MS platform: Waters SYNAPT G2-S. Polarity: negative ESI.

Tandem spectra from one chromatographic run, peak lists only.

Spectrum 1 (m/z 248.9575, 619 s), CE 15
1. 204.091 : 100
2. 205.938 : 47
3. 148.935 : 45
4. 121.919 : 43
5. 166.040 : 40
6. 112.985 : 38

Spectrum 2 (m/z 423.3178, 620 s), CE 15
1. 205.157 : 100
2. 423.320 : 53
3. 339.193 : 28
4. 269.856 : 22
5. 206.892 : 19
6. 206.163 : 17
7. 367.218 : 16
8. 137.036 : 16
9. 243.159 : 16
10. 98.956 : 15

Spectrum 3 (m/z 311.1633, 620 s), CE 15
1. 311.163 : 100
2. 183.009 : 59
3. 197.024 : 46
4. 184.014 : 25
5. 281.115 : 9
6. 101.934 : 7
7. 119.051 : 7
8. 100.932 : 6
9. 253.086 : 5
10. 205.158 : 5

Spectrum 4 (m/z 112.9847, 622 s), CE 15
1. 89.988 : 100
2. 74.060 : 93
3. 95.089 : 86
4. 79.062 : 72
5. 103.116 : 55
6. 72.960 : 48
7. 77.871 : 48
8. 53.898 : 45
9. 77.979 : 45
10. 87.020 : 45

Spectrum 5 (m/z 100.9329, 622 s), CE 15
1. 76.411 : 100
2. 59.550 : 95

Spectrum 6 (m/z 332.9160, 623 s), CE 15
1. 112.986 : 100
2. 214.980 : 100
3. 315.777 : 85
4. 138.887 : 64
5. 314.001 : 45
6. 270.812 : 43
7. 314.767 : 40
8. 96.957 : 33
9. 114.076 : 32
10. 188.000 : 30

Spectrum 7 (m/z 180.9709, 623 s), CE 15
1. 122.002 : 100

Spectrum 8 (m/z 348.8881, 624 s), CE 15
1. 109.932 : 100
2. 101.932 : 74
3. 96.960 : 68
4. 174.918 : 65
5. 160.969 : 61
6. 238.829 : 55
7. 100.933 : 52
8. 112.985 : 51
9. 198.873 : 48
10. 221.995 : 48

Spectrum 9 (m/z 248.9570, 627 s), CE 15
1. 169.049 : 100
2. 154.049 : 64
3. 177.965 : 47
4. 149.042 : 26

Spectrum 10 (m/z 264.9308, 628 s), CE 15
1. 199.850 : 100
2. 236.936 : 85
3. 200.845 : 74
4. 190.823 : 67
5. 102.931 : 61
6. 164.031 : 61
7. 200.851 : 53
8. 112.984 : 45

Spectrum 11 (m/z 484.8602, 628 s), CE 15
1. 112.984 : 100
2. 281.088 : 75
3. 248.961 : 48
4. 112.987 : 40
5. 337.007 : 28
6. 221.017 : 25
7. 144.927 : 23
8. 236.828 : 23
9. 468.057 : 22
10. 180.972 : 20

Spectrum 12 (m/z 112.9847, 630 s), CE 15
1. 61.023 : 100
2. 70.043 : 83
3. 94.892 : 80
4. 58.999 : 60
